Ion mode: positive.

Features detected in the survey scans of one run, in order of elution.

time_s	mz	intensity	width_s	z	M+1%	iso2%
1057	533.487	2.7e1	10	-	-	-
1057	766.726	2.1e1	6	-	-	-
1057	595.487	1.6e1	4	-	-	-
1058	545.487	2.2e1	5	-	-	-
1058	623.623	4.5e1	7	-	-	-
1058	642.589	4.1e1	17	-	-	-
1058	401.301	3.3e1	3	-	-	-
1058	682.646	3.2e1	4	-	-	-
1058	217.105	2.8e1	7	-	-	-
1058	683.652	2.4e1	5	-	-	-
1058	261.136	1.8e1	3	-	-	-
1058	543.454	1.7e1	5	-	-	-
1058	504.441	1.3e1	4	-	-	-
1059	560.519	4.3e1	5	-	-	-
1059	651.561	2.7e1	4	-	-	-
1059	242.929	2.1e1	5	-	-	-
1059	628.573	3.9e1	5	-	-	-
1059	535.505	3.5e1	10	-	-	-
1059	539.535	2.9e1	7	-	-	-
1059	313.239	2.4e1	4	-	-	-
1059	721.544	1.8e1	6	-	-	-
1060	562.544	4.8e1	4	-	-	-
1060	696.651	4.4e1	8	-	-	-
1060	575.527	4.2e1	7	-	-	-
1060	691.680	3.9e1	5	-	-	-
1060	561.521	3.3e1	7	-	-	-
1060	728.717	2.9e1	6	-	-	-
1060	532.484	2.5e1	9	-	-	-
1060	406.343	2.4e1	6	-	-	-
1060	533.366	1.8e1	7	-	-	-
1060	750.533	4.3e1	4	-	-	-
1060	597.615	3.8e1	8	-	-	-
1060	659.622	3.2e1	10	-	-	-
1060	694.499	3.0e1	5	-	-	-
1060	443.331	2.3e1	7	-	-	-
1060	322.299	1.4e1	3	-	-	-
1061	600.543	5.0e1	10	-	-	-
1061	690.677	4.8e1	4	-	-	-
1061	700.665	3.6e1	9	-	-	-
1061	613.560	3.6e1	5	-	-	-
1061	569.596	2.7e1	7	-	-	-
1061	482.477	2.0e1	3	-	-	-
1061	585.510	2.9e1	5	-	-	-
1061	584.602	2.6e1	5	-	-	-
1061	518.467	2.5e1	8	-	-	-
1061	669.619	2.5e1	3	-	-	-
1061	135.009	1.5e1	5	-	-	-
1062	658.630	4.8e1	4	-	-	-
1062	589.546	4.5e1	7	-	-	-
1062	702.703	4.2e1	6	-	-	-
1062	548.525	4.1e1	7	-	-	-
1062	508.485	2.7e1	4	-	-	-
1062	570.598	2.6e1	3	-	-	-
1062	527.430	1.9e1	6	-	-	-
1062	493.455	1.7e1	5	-	-	-
1062	688.668	4.9e1	8	-	-	-
1062	524.514	4.6e1	4	-	-	-
1062	670.630	4.1e1	5	-	-	-
1062	714.653	3.7e1	7	-	-	-
1062	657.610	3.1e1	6	-	-	-
1062	763.540	3.1e1	5	-	-	-
1062	705.525	3.0e1	9	-	-	-
1062	401.294	2.9e1	5	-	-	-
1062	746.754	2.6e1	5	-	-	-
1062	959.599	1.7e1	5	-	-	-
1062	717.642	1.7e1	5	-	-	-
1062	479.433	1.4e1	3	-	-	-
1063	617.580	5.2e1	6	-	-	-
1063	553.555	5.0e1	7	-	-	-
1063	599.527	4.1e1	4	-	-	-
1063	637.635	3.7e1	4	-	-	-
1063	627.573	3.5e1	5	-	-	-
1063	484.399	1.9e1	5	-	-	-
1063	466.437	1.7e1	4	-	-	-
1063	792.601	1.3e1	4	-	-	-
1063	486.510	1.3e1	4	-	-	-
1063	615.556	4.9e1	7	-	-	-
1063	548.515	4.7e1	10	-	-	-
1063	642.603	4.7e1	6	-	-	-
1063	559.500	3.5e1	6	-	-	-
1063	484.495	2.1e1	5	-	-	-
1063	708.527	2.1e1	4	-	-	-
1063	335.287	1.4e1	4	-	-	-
1064	649.652	4.8e1	6	-	-	-
1064	572.509	4.2e1	8	-	-	-
1064	671.625	2.6e1	6	-	-	-
1064	491.433	1.8e1	4	-	-	-
1064	304.981	1.7e1	6	-	-	-
1064	124.091	1.2e1	8	-	-	-
1064	522.506	4.2e1	3	-	-	-
1064	586.530	4.1e1	5	-	-	-
1064	600.556	3.9e1	6	-	-	-
1064	534.502	3.7e1	4	-	-	-
1064	702.683	3.5e1	5	-	-	-
1064	663.677	3.2e1	3	-	-	-
1064	512.521	3.1e1	17	-	-	-
1064	651.673	2.9e1	5	-	-	-
1064	505.460	2.5e1	8	-	-	-
1064	726.656	1.8e1	4	-	-	-
1065	538.535	4.9e1	4	-	-	-
1065	645.611	4.3e1	6	-	-	-
1065	585.502	3.3e1	4	-	-	-
1065	525.515	3.2e1	4	-	-	-
1065	385.300	3.1e1	13	-	-	-
1065	558.506	2.8e1	7	-	-	-
1065	694.519	2.8e1	4	-	-	-
1065	625.651	2.7e1	11	-	-	-
1065	705.712	2.7e1	7	-	-	-
1065	521.488	2.7e1	5	-	-	-
1065	496.490	2.4e1	5	-	-	-
1065	541.570	2.3e1	4	-	-	-
1065	158.970	2.3e1	3	-	-	-
1065	527.543	2.3e1	13	-	-	-
1065	498.519	2.3e1	5	-	-	-
1065	703.571	2.0e1	5	-	-	-
1065	473.367	1.9e1	6	-	-	-
1065	526.428	1.4e1	3	-	-	-
1065	689.517	1.3e1	4	-	-	-
1065	605.582	5.1e1	9	-	-	-
1065	678.690	4.8e1	9	-	-	-
1065	656.607	4.7e1	5	-	-	-
1065	510.501	4.2e1	10	-	-	-
1065	581.591	4.2e1	3	-	-	-
1065	708.731	2.7e1	3	-	-	-
1065	520.479	2.6e1	9	-	-	-
1065	517.455	2.3e1	14	-	-	-
1065	528.553	1.9e1	5	-	-	-
1066	575.538	3.8e1	3	-	-	-
1066	524.527	3.1e1	3	-	-	-
1066	545.487	3.1e1	5	-	-	-
1066	583.604	2.8e1	3	-	-	-
1066	573.519	5.2e1	3	-	-	-
1066	577.550	5.2e1	10	-	-	-
1066	674.658	5.1e1	3	-	-	-
1066	567.564	4.3e1	4	-	-	-
1066	546.510	4.1e1	5	-	-	-
1066	641.580	4.0e1	4	-	-	-
1066	556.583	3.4e1	3	-	-	-
1066	651.663	3.2e1	6	-	-	-
1066	492.449	2.4e1	4	-	-	-
1066	754.697	1.9e1	7	-	-	-
1066	459.335	1.2e1	4	-	-	-
1066	408.350	1.1e1	5	-	-	-
1067	601.552	4.5e1	4	-	-	-
1067	690.691	4.2e1	7	-	-	-
1067	413.271	2.7e1	8	-	-	-
1067	494.476	1.8e1	3	-	-	-
1067	273.173	1.8e1	6	-	-	-
1067	136.026	1.2e1	4	-	-	-
1068	664.677	5.0e1	9	-	-	-
1068	656.627	2.7e1	3	-	-	-
1068	519.468	2.2e1	5	-	-	-
1068	696.648	2.0e1	5	-	-	-
1068	682.651	3.3e1	5	-	-	-
1069	109.523	2.9e1	3	-	-	-
1069	579.673	2.6e1	4	-	-	-
1070	137.971	4.9e1	5	-	-	-
1070	139.930	4.3e1	2	-	-	-
1070	201.981	5.0e1	7	-	-	-
1070	475.732	2.9e1	5	-	-	-
1070	108.964	2.1e1	3	-	-	-
1070	230.878	1.9e1	3	-	-	-
1071	125.968	4.4e1	3	-	-	-
1071	124.963	3.2e1	7	-	-	-
1071	240.896	2.6e1	4	-	-	-
1071	204.977	1.2e1	6	-	-	-
1072	112.965	5.1e1	3	-	-	-
1072	130.012	2.9e1	3	-	-	-
1072	163.993	2.5e1	8	-	-	-
1072	527.698	1.0e1	6	-	-	-
1072	520.739	2.2e1	3	-	-	-
1072	444.731	1.6e1	4	-	-	-
1072	255.917	1.6e1	4	-	-	-
1073	256.909	3.5e1	3	-	-	-
1073	353.837	3.3e1	3	-	-	-
1073	425.768	3.3e1	4	-	-	-
1073	283.916	2.4e1	5	-	-	-
1073	212.887	1.8e1	4	-	-	-
1073	354.843	4.3e1	4	-	-	-
1073	293.865	4.0e1	5	-	-	-
1073	312.816	2.7e1	2	-	-	-
1073	143.927	1.5e1	4	-	-	-
1073	149.994	1.4e1	4	-	-	-
1074	274.870	4.5e1	2	-	-	-
1074	133.932	2.7e1	5	-	-	-
1074	217.867	2.0e1	8	-	-	-
1074	138.975	1.3e1	4	-	-	-
1074	481.699	1.0e1	2	-	-	-
1074	245.867	2.5e1	4	-	-	-
1075	156.973	4.7e1	16	-	-	-
1075	358.816	3.8e1	4	-	-	-
1075	108.963	1.8e1	7	-	-	-
1075	240.892	1.2e1	3	-	-	-
1075	112.519	1.2e1	9	-	-	-
1075	434.728	2.4e1	4	-	-	-
1075	359.817	1.6e1	6	-	-	-
1075	108.967	1.5e1	10	-	-	-
1076	110.522	3.8e1	13	-	-	-
1076	137.993	3.2e1	4	-	-	-
1077	109.023	1.6e1	12	-	-	-
